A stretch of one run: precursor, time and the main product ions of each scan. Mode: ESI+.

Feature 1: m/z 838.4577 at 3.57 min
dominant, > 70 % | 594.3319, 838.4568
major, 30–70 % | 230.1171, 337.2277, 365.2231
minor, 10–30 % | 155.0839, 183.1520, 245.1316, 252.1380, 366.2257, 595.3348, 609.3467, 610.3508
trace, ≤ 10 % | 211.1467, 217.1369, 231.1200, 240.1747, 338.2312, 399.2078, 440.2559, 462.2766, 512.2925, 577.3060, 581.3525, 582.3545, 596.3384, 741.4037, 821.4357

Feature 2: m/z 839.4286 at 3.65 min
dominant, > 70 % | 365.2199, 594.3281
major, 30–70 % | 230.1147, 284.1257, 337.2254, 595.3259, 609.3445, 643.3318
minor, 10–30 % | 155.0819, 183.1503, 245.1304, 252.1350, 285.1277, 338.2289, 366.2234, 369.2148, 397.2100, 496.2781, 581.3502, 596.3217, 610.3467, 644.3348
trace, ≤ 10 % | 217.1348, 231.1004, 326.2080, 468.2805, 514.2899, 821.4232

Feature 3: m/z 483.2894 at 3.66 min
dominant, > 70 % | 215.1409
major, 30–70 % | 183.1514, 211.1430, 308.1979, 481.2647
minor, 10–30 % | 86.0990, 91.0546, 116.0713, 120.0830, 129.1049, 155.0890, 167.1176, 182.0809, 184.1538, 195.1139, 197.1290, 212.1046, 213.1230, 216.1462, 229.1568, 233.1388, 244.1696, 309.2006, 311.2146, 316.1833, 367.2358, 391.2337, 409.2492

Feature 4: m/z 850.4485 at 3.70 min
dominant, > 70 % | 850.4482
major, 30–70 % | 229.1355, 230.1149, 257.1290, 621.3422
minor, 10–30 % | 132.0811, 201.1399, 258.1350, 349.2252, 377.2181, 411.2027, 593.3441, 594.3472, 622.3440
trace, ≤ 10 % | 116.0702, 183.1510, 202.1422, 231.1162, 244.1296, 259.1355, 326.2041, 350.2254, 360.1892, 412.2052, 440.2497, 508.2568, 606.3250, 848.4003

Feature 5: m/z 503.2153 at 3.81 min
dominant, > 70 % | 229.0986
major, 30–70 % | 184.0763
minor, 10–30 % | 130.0663, 183.0928, 188.0718, 230.1097
trace, ≤ 10 % | 116.0702, 120.0806, 136.0757, 146.0600, 155.0830, 156.0830, 183.1490, 185.0795, 199.1103, 213.0871, 217.1344, 229.1536, 231.1123, 233.1281, 245.1314, 247.1269, 252.1349, 257.0916, 261.1224, 283.1445, 302.1516, 337.2254

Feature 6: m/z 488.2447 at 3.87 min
dominant, > 70 % | 110.0714, 116.0712, 134.0725, 183.1510, 290.1170
major, 30–70 % | 84.0795, 102.0554, 120.0807, 129.1040, 148.0613, 156.0748, 173.1288, 197.1275, 206.0918, 217.1373, 227.1086, 229.1557, 244.1132, 245.1275, 247.1567, 259.1227, 275.1492, 291.1233, 305.1256, 307.1432, 342.1811, 345.1619, 485.2820

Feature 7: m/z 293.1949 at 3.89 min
dominant, > 70 % | 230.1072
major, 30–70 % | 194.0863, 212.0968, 248.1174
minor, 10–30 % | 153.0623, 157.0541, 171.0694, 175.0653, 189.0806, 207.0914, 213.1005, 231.1086
trace, ≤ 10 % | 86.0978, 139.0451, 140.0382, 156.1345, 175.1170, 176.0637, 193.0768, 193.1236, 198.0814, 202.1274, 209.0924, 211.1296, 214.0918, 216.0928, 249.1213, 250.1190

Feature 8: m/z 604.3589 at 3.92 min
dominant, > 70 % | 245.1151
major, 30–70 % | 583.3248
minor, 10–30 % | 120.0812, 171.1495, 217.1340, 246.1191, 342.1812, 455.2666, 472.2932, 584.3284
trace, ≤ 10 % | 126.0555, 181.0981, 183.1500, 195.1135, 199.1059, 199.1446, 209.0934, 227.1033, 229.1565, 343.1860, 355.1605, 358.2129, 427.2693, 456.2723, 473.2974, 486.2699, 555.3284, 566.2986

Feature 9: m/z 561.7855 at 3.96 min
dominant, > 70 % | 136.0763
major, 30–70 % | 217.1338, 235.1449, 263.1412
minor, 10–30 % | 110.0697, 116.0706, 120.0796, 137.0792, 155.0840, 159.1017, 169.1343, 170.0607, 183.1160, 183.1504, 189.0899, 197.1264, 199.1052, 200.1414, 205.0947, 211.1433, 215.1374, 226.1217, 229.1539, 230.1170, 236.1488, 264.1436, 502.2634, 527.2930

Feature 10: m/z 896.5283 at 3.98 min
dominant, > 70 % | 698.3906
major, 30–70 % | 699.3925, 781.4600
minor, 10–30 % | 342.1813, 455.2652, 583.3270, 653.4019, 700.3956, 896.5280
trace, ≤ 10 % | 120.0815, 195.1139, 199.1452, 217.1345, 226.1209, 229.1557, 230.1130, 242.1488, 244.1283, 245.1301, 357.2122, 456.2707, 472.2932, 555.3317, 584.3303, 601.3328, 654.4144, 682.3906, 782.4653

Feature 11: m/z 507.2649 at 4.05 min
dominant, > 70 % | 110.0726, 120.0817, 263.1389, 303.1472
major, 30–70 % | 213.0891, 217.1330, 229.1219, 245.1322, 270.1096, 360.1928
minor, 10–30 % | 116.0744, 117.0671, 126.0577, 127.0872, 132.0818, 155.0811, 156.0779, 167.0816, 195.1162, 211.1460, 212.1242, 237.1365, 264.1405, 285.1331, 286.1440, 304.1479, 326.1743, 376.1878

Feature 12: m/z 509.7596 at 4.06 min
dominant, > 70 % | 110.0731
major, 30–70 % | 120.0818, 213.0895, 263.1415, 270.1130, 303.1496
minor, 10–30 % | 111.0764, 116.0722, 127.0899, 129.1043, 130.0577, 155.0862, 156.0794, 183.1513, 185.0964, 201.1273, 209.1410, 212.1214, 213.1219, 217.1381, 229.1181, 237.1417, 245.1332, 285.1366, 326.1788, 360.1939, 376.1889, 473.2487

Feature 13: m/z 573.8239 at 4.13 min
dominant, > 70 % | 171.1527, 474.7512
major, 30–70 % | 199.1473, 426.2226, 426.7254, 475.2525
minor, 10–30 % | 98.0634, 120.0831, 126.0566, 155.0879, 172.1567, 199.1176, 215.1436, 217.1390, 245.1339, 342.1863, 366.1758, 425.2198, 475.7537, 476.2574, 508.2515
trace, ≤ 10 % | 169.1352, 187.1112, 229.1596, 230.1157, 376.6884, 417.2156, 494.2343

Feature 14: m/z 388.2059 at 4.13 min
dominant, > 70 % | 205.1338
major, 30–70 % | 110.0751, 184.0784
minor, 10–30 % | 120.0808, 125.0786, 130.0612, 136.0747, 171.1532, 173.0628, 174.1306, 177.1078, 178.1235, 181.0995, 183.1539, 185.0847, 206.1376, 217.1351, 224.1071, 229.0987, 239.0701, 255.0675, 297.1465, 313.0849, 318.1180, 330.1918, 361.6740, 368.6719, 369.1709

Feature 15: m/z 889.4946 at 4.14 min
dominant, > 70 % | 383.2344
major, 30–70 % | 229.1581, 627.3577
minor, 10–30 % | 217.1372, 245.1324, 263.1422, 286.1801, 384.2379, 628.3626, 889.4943
trace, ≤ 10 % | 155.0838, 218.1404, 230.1170, 230.1609, 235.1480, 252.1362, 287.1797, 337.2276, 360.1976, 365.2201, 385.2391, 399.2062, 408.1906, 479.2725, 507.2668, 530.3042, 604.3207, 661.3406

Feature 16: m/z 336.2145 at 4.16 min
dominant, > 70 % | 120.0828
major, 30–70 % | 84.0833, 110.0729, 199.1450, 233.1934
minor, 10–30 % | 98.9799, 114.0961, 118.0018, 130.0697, 132.0845, 135.1081, 144.0833, 147.1127, 163.1103, 171.1533, 179.1165, 195.1162, 217.1348, 221.0960, 222.1181, 224.1347, 229.1034, 234.1998, 240.1254, 241.1643, 271.0743, 277.1225, 294.1808

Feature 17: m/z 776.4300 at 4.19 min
dominant, > 70 % | 245.1148
major, 30–70 % | 583.3254
minor, 10–30 % | 197.1296, 230.1140, 246.1165, 296.1982, 331.1639, 342.1840, 455.2661, 725.4210
trace, ≤ 10 % | 119.0834, 120.0819, 169.1327, 242.1500, 355.1618, 395.2693, 397.2472, 456.2715, 472.2931, 473.2838, 486.2725, 496.3171, 527.2856, 584.3267, 626.3578, 707.4110, 708.4131, 726.4269

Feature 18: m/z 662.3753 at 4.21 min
dominant, > 70 % | 245.1154
minor, 10–30 % | 120.0817, 181.0978, 197.1289, 199.1098, 246.1187, 298.1775, 342.1840, 397.2471, 455.2673, 496.3157, 583.3247
trace, ≤ 10 % | 101.0721, 148.0615, 195.1144, 217.1369, 227.1077, 242.1499, 244.1320, 280.1681, 296.1968, 297.1891, 299.1797, 369.2537, 472.2921, 497.3183, 584.3301, 593.3728

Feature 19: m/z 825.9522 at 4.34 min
dominant, > 70 % | 344.1776
major, 30–70 % | 197.1303, 227.1026, 230.1129, 331.1581, 345.1831, 583.3178, 725.4126
minor, 10–30 % | 119.0800, 169.1317, 199.1076, 229.1172, 245.1222, 296.1943, 298.1774, 326.1655, 342.1752, 397.2385, 427.2644, 430.2244, 455.2612, 496.3080, 555.3254, 584.3173, 608.3272, 626.3420, 707.4044, 726.4158

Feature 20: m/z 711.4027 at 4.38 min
dominant, > 70 % | 344.1800
major, 30–70 % | 199.1065, 227.1011, 496.3101
minor, 10–30 % | 183.1084, 197.1271, 228.1047, 229.1172, 247.1251, 297.1878, 298.1754, 342.1764, 345.1808, 345.7156, 397.2422, 398.2449, 455.2644, 468.3125, 472.2924, 497.3102, 555.3259, 583.3187, 584.3194
trace, ≤ 10 % | 200.1107, 209.0953, 299.1791, 343.1864, 478.3029

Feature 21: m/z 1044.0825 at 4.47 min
dominant, > 70 % | 245.1132
major, 30–70 % | 827.4271
minor, 10–30 % | 246.1159, 455.2617, 583.3206, 584.3292, 828.4313
trace, ≤ 10 % | 148.0608, 308.1943, 355.1591, 356.1507, 373.1766, 374.1713, 409.2387, 428.2718, 456.2693, 472.2876, 486.2668, 585.3203, 624.3662, 638.3513, 639.3483, 682.3898, 765.4212, 829.4257, 845.4510, 865.4751, 1032.6093

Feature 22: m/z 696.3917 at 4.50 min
dominant, > 70 % | 245.1139
major, 30–70 % | 200.1382, 305.1275, 583.3236
minor, 10–30 % | 98.0571, 110.0708, 129.1013, 148.0601, 155.1177, 172.1272, 181.0985, 211.1481, 213.1263, 217.1335, 229.1522, 244.1253, 246.1185, 308.1934, 314.1853, 342.1856, 358.2093, 359.2075, 427.2776, 455.2632, 555.3386, 585.3365, 620.3325, 638.3418

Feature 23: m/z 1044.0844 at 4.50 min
dominant, > 70 % | 245.1138
major, 30–70 % | 583.3253, 827.4280
minor, 10–30 % | 246.1140, 455.2596, 682.3853, 828.4333, 1032.6041
trace, ≤ 10 % | 148.0606, 183.1149, 200.1407, 213.1321, 244.1327, 342.1932, 355.1601, 356.1647, 373.1696, 409.2388, 472.2881, 584.3264, 638.3464, 639.3586, 737.4159, 795.1187, 865.4713, 866.4628, 927.5101, 1025.5599

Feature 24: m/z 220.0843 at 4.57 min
dominant, > 70 % | 146.0611
major, 30–70 % | 128.0487
minor, 10–30 % | 91.0553, 95.9779, 101.0580, 105.0702, 116.9875, 118.0634, 133.0499, 134.9493, 137.9771, 144.0428, 148.0645, 159.0530, 160.9925, 166.0405, 175.0826
trace, ≤ 10 % | 83.8971, 120.0385, 130.0731, 131.9707, 132.0466, 132.9682, 148.0331, 156.9749, 160.0714, 196.9537, 210.9440

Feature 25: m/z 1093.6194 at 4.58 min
dominant, > 70 % | 344.1812
major, 30–70 % | 227.1045, 926.4991
minor, 10–30 % | 345.1873, 472.2333, 583.3278, 584.3299, 927.4976
trace, ≤ 10 % | 102.0555, 167.1206, 199.1109, 200.1362, 229.1203, 247.1272, 326.1700, 342.1767, 346.1891, 427.2642, 454.2243, 455.2616, 537.3062, 555.3393, 638.3550, 639.3477, 928.4954, 935.5623, 1032.6089, 1033.6252

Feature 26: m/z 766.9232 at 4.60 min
dominant, > 70 % | 344.1820, 409.2061
major, 30–70 % | 169.1327, 197.1269, 217.1311, 227.1035, 480.2878, 508.2779, 583.3199, 584.3278
minor, 10–30 % | 102.0547, 116.0680, 173.0909, 199.1087, 228.1091, 229.1136, 229.1557, 268.1289, 292.1272, 310.1388, 329.2147, 381.2149, 382.2155, 410.2080, 427.2683, 455.2640, 509.2809, 641.7778

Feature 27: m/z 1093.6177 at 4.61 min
dominant, > 70 % | 344.1807
major, 30–70 % | 227.1009, 345.1808, 583.3262, 927.4963
minor, 10–30 % | 120.0810, 199.1103, 227.1395, 229.1158, 247.1302, 308.1971, 342.1823, 866.4752, 926.4968, 928.5042, 1032.6086
trace, ≤ 10 % | 230.1110, 245.1158, 326.1714, 409.2259, 454.2338, 474.2488, 537.2955, 584.3242, 626.3465, 638.3422, 721.6392, 926.6154

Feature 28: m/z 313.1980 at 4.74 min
dominant, > 70 % | 185.0707
major, 30–70 % | 167.0611
minor, 10–30 % | 98.0706, 119.0840, 129.1110, 168.0580, 186.0749, 195.0548, 196.0573, 213.0674, 229.0061, 268.1510, 271.1462, 272.1927, 313.1985
trace, ≤ 10 % | 107.0673, 111.0668, 114.9854, 151.0516, 165.0894, 167.1175, 171.9965, 186.0473, 196.0892, 209.0795, 250.1727, 273.0952, 295.8247

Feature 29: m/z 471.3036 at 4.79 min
dominant, > 70 % | 102.0907
major, 30–70 % | 471.3057
minor, 10–30 % | 120.0785, 123.1170, 172.0932, 184.1754, 239.0983, 325.1286, 326.1331, 469.1841
trace, ≤ 10 % | 84.0806, 103.0696, 123.1438, 138.0977, 148.0733, 174.8993, 256.2361, 257.0631, 276.1317, 305.0320, 327.7252, 377.0141, 382.0935, 391.6882, 406.0934, 424.2979, 451.7632, 468.1826

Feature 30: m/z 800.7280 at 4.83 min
dominant, > 70 % | 120.0805
major, 30–70 % | 262.1160, 267.1474, 295.1394
minor, 10–30 % | 103.0533, 121.0831, 130.0677, 136.0742, 186.1227, 217.1367, 229.1567, 230.1063, 244.1653, 268.1515, 297.1207, 344.1219, 383.2011, 409.1811, 409.2450, 435.9831, 438.2129, 460.1796, 481.2458, 594.5340, 618.3269, 682.3646, 696.8814, 795.8752

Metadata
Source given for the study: environmental samples
MS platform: maXis
Preparation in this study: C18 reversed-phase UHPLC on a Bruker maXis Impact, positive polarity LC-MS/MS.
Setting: cave
Material: bacterial isolate
Data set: Cave Bacteria Metabolic Profiling
Repository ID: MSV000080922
